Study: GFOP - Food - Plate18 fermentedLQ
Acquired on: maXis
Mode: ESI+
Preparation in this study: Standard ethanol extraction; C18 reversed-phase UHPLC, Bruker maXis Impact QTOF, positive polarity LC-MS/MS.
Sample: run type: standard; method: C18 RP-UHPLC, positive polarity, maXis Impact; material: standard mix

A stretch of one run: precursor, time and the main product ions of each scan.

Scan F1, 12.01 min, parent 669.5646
Ion m/z      Height
-------------------------
171.0158     2
283.2646     3
284.1764     1
311.2955     5
666.5231     2
667.4019     4
667.4739     2
667.5536     11
667.6198     1
669.5665     100

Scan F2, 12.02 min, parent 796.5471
Ion m/z      Height
-------------------------
95.0865      4
245.2247     3
307.2626     28
308.2658     10
595.3884     4
639.4023     5
647.4203     5
793.5072     8
793.5682     7
793.6116     8
794.5450     17
794.5989     11
796.5439     100

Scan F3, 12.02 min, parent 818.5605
Ion m/z      Height
-------------------------
89.0596      4
263.2388     3
307.2623     42
308.2678     8
639.4069     3
669.4446     4
683.4425     4
814.5140     3
815.5288     9
815.6025     5
815.6558     6
815.8552     3
816.0458     4
816.5281     6
817.0400     3
818.5607     100

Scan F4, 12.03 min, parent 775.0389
Ion m/z      Height
-------------------------
111.0926     4
245.2304     5
307.2646     30
308.2649     8
639.4121     4
771.4842     4
771.5345     4
771.5800     7
772.5125     10
772.6072     5
772.6505     5
773.0337     5
773.5262     14
775.0330     100

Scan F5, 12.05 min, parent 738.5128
Ion m/z      Height
-------------------------
133.0886     5
307.2616     12
308.2653     7
735.4662     13
735.5186     11
735.5719     11
735.6412     10
736.4672     11
736.5079     11
736.9842     8
738.5098     100

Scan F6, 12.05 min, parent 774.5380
Ion m/z      Height
-------------------------
133.0877     4
245.2286     3
307.2643     24
308.2647     6
309.2649     4
625.4104     4
625.9137     3
639.4061     3
683.4280     4
771.5621     6
772.5342     6
774.5344     100

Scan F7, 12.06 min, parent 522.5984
Ion m/z      Height
-------------------------
381.3293     11
480.5164     3
522.5994     100

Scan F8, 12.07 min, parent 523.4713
Ion m/z      Height
-------------------------
381.3274     2
506.5338     1
521.4535     1
523.4703     100

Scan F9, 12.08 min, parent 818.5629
Ion m/z      Height
-------------------------
263.2322     3
307.2232     3
307.2630     21
308.2664     8
453.3171     2
613.4136     2
727.4643     2
771.4886     2
815.0496     6
815.5521     7
815.6401     4
816.0790     2
816.5399     6
816.6610     3
818.5615     100

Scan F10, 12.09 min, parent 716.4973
Ion m/z      Height
-------------------------
307.2621     13
567.3950     4
708.4931     6
709.0106     5
713.5753     13
714.4972     12
714.5792     9
716.5009     100

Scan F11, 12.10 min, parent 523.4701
Ion m/z      Height
-------------------------
381.3304     2
507.4141     1
521.4575     2
523.4699     100

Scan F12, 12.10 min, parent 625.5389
Ion m/z      Height
-------------------------
331.9609     1
393.9673     1
455.9807     2
475.9923     2
477.9917     2
540.0060     5
541.0156     1
558.0109     2
622.0291     38
622.5438     2
623.0359     10
623.3689     2
623.5242     14
624.0292     2
625.5379     100

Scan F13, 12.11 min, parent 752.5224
Ion m/z      Height
-------------------------
307.2629     17
308.2649     3
595.3900     4
603.4034     3
639.4086     3
640.4308     2
749.5516     4
749.5884     5
750.5626     4
750.6643     3
752.5220     100

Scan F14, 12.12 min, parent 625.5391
Ion m/z      Height
-------------------------
393.9745     1
413.9755     1
455.9860     1
475.9967     1
477.9937     1
540.0054     3
558.0146     1
622.0286     22
622.5388     1
623.0328     9
623.3228     1
623.3675     2
623.5216     8
624.0301     2
625.5381     100

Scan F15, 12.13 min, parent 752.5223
Ion m/z      Height
-------------------------
263.2338     2
307.2644     10
308.2708     4
551.3499     2
603.3895     3
603.9006     3
639.4231     2
683.4175     3
749.0250     3
749.4996     3
749.6066     3
750.0237     2
750.4956     3
750.5820     2
752.5222     100

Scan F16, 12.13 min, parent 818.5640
Ion m/z      Height
-------------------------
307.2628     30
308.2659     5
639.4090     2
771.4944     3
772.4903     3
814.6344     2
815.0385     3
815.4709     2
815.5491     5
815.6753     3
816.0670     4
816.5485     3
816.6645     3
818.5612     100

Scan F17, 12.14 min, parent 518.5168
Ion m/z      Height
-------------------------
89.0610      21
151.0955     100
298.3424     17
515.3536     19

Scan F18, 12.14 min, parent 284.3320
Ion m/z      Height
-------------------------
115.9641     10
133.9732     8
148.9619     5
210.8812     5
228.8941     12
233.8978     8
238.8763     7
240.2692     7
246.9056     7
251.9053     5
256.8940     7
284.3314     100

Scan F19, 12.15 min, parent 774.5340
Ion m/z      Height
-------------------------
245.2312     2
307.2621     19
308.2645     4
625.4097     4
625.9139     3
639.3994     2
683.4392     6
727.4467     2
770.6085     2
771.6264     6
772.4708     2
772.5342     4
772.6350     4
774.5361     100

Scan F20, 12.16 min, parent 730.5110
Ion m/z      Height
-------------------------
73.0298      3
307.2386     4
307.2653     10
308.2661     6
551.3602     2
581.3790     5
595.3786     3
685.4386     3
686.4382     8
687.4369     4
706.8170     2
727.4716     6
727.6002     2
727.9745     2
728.4905     4
728.6025     3
730.5084     100

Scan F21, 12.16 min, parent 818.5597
Ion m/z      Height
-------------------------
307.2658     28
308.2657     6
465.2352     3
669.4328     4
814.6586     4
815.0297     5
815.5074     5
815.6290     7
816.0586     4
816.5184     4
816.8581     4
817.0381     3
818.5594     100

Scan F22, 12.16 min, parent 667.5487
Ion m/z      Height
-------------------------
311.2980     3
664.4655     6
664.5583     3
664.9628     7
665.4229     3
665.4675     2
665.5347     5
665.5717     9
667.5474     100

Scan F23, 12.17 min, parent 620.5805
Ion m/z      Height
-------------------------
89.0607      16
133.0849     73
177.1144     24
239.1479     92
240.1547     12
269.2487     13
289.9408     15
393.9628     27
395.9693     12
413.9792     14
415.9717     13
477.9924     19
540.0038     100
540.9988     21
558.0178     24
617.5132     37
618.4769     13
618.5187     18

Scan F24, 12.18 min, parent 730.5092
Ion m/z      Height
-------------------------
307.2601     18
308.2633     3
551.3504     3
552.3599     2
581.3876     4
581.8850     3
595.3666     3
639.4094     3
686.4413     11
687.4426     6
727.4916     5
727.5862     4
727.9686     3
728.4775     2
728.5476     2
728.6056     3
730.5077     100

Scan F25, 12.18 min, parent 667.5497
Ion m/z      Height
-------------------------
283.2605     3
307.2624     3
311.2958     6
475.3953     3
525.4324     3
664.4537     5
664.5695     4
664.9673     5
665.4736     4
665.5620     12
665.9415     3
667.5490     100

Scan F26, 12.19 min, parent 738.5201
Ion m/z      Height
-------------------------
133.0855     5
263.2374     5
307.2622     14
433.3070     5
542.3938     5
735.4531     13
735.5734     10
735.6518     7
736.4691     8
736.5126     7
738.5260     100

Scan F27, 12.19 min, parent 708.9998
Ion m/z      Height
-------------------------
307.2629     9
551.3400     5
559.3755     7
595.3806     5
705.4630     11
705.5422     6
705.7993     27
706.1485     30
706.4813     66
706.6185     5
706.8154     41
707.1521     11
707.4973     19
708.9993     100

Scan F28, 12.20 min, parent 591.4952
Ion m/z      Height
-------------------------
310.3136     5
589.4246     10
589.5678     6
591.4976     100

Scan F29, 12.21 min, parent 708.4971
Ion m/z      Height
-------------------------
307.2628     7
308.2657     3
552.3485     2
559.3765     5
595.3779     5
705.4641     7
705.5098     6
705.5788     5
705.8034     8
706.1485     18
706.4815     33
706.5638     2
706.8130     20
708.4960     100

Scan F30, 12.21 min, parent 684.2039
Ion m/z      Height
-------------------------
149.0425     25
167.0553     30
223.0604     17
225.0402     32
239.0955     55
285.0125     19
299.0660     27
307.2642     53
355.0723     50
356.0739     41
359.0264     100
360.0291     48
361.0240     25
415.0363     16
429.0917     69
430.0865     26
431.0870     19
537.3583     14
551.3482     14
680.5900     13
681.1154     14
681.4479     23
681.4991     24
681.5673     47
682.5762     29

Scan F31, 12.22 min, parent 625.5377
Ion m/z      Height
-------------------------
455.9821     4
497.3401     4
540.0090     11
541.0202     4
558.0254     5
622.0289     71
622.5414     4
623.0312     22
623.3199     4
623.3727     7
623.5236     100
624.0307     6
625.5366     53

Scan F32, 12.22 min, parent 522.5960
Ion m/z      Height
-------------------------
381.3297     10
522.5994     100

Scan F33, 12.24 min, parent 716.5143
Ion m/z      Height
-------------------------
307.2626     14
308.2718     5
433.2923     6
435.3012     8
567.3798     6
576.3962     4
713.5905     7
714.4850     4
714.5947     5
714.6370     5
714.9892     6
716.5111     100

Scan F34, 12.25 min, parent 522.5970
Ion m/z      Height
-------------------------
382.3366     4
522.5988     100

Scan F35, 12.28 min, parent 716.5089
Ion m/z      Height
-------------------------
283.2615     7
307.2613     20
308.2638     7
435.3099     10
576.3928     5
713.4766     6
713.5270     9
713.5806     13
714.4691     5
714.5934     7
716.5126     100

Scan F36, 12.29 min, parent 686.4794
Ion m/z      Height
-------------------------
283.2556     4
307.2644     11
308.2706     3
537.3574     4
551.3551     7
595.3828     5
683.5716     8
686.4835     100

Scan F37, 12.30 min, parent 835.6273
Ion m/z      Height
-------------------------
263.2350     2
307.2592     10
308.2739     3
551.3595     6
552.3682     3
832.5418     7
833.0529     10
833.2064     2
833.5726     9
833.6453     8
834.0823     7
835.6276     100

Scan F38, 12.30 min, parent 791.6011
Ion m/z      Height
-------------------------
130.1597     4
263.2349     3
307.2628     17
308.2646     6
507.3321     18
508.3300     3
788.5454     8
788.6210     5
788.8619     3
789.0322     6
789.5267     8
789.6232     11
789.8516     3
790.0417     6
791.6022     100

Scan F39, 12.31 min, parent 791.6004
Ion m/z      Height
-------------------------
130.1609     4
307.2641     14
479.3368     3
507.3303     15
508.3362     4
541.3654     3
788.5310     7
788.8673     3
789.0264     8
789.5345     14
789.6232     13
789.8403     3
790.0445     8
791.6006     100

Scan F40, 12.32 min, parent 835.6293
Ion m/z      Height
-------------------------
133.0850     2
263.2358     3
307.2641     10
308.2719     2
551.3521     10
552.3544     2
832.5407     7
833.0533     5
833.2188     2
833.5569     6
833.6420     6
834.0576     7
835.6281     100
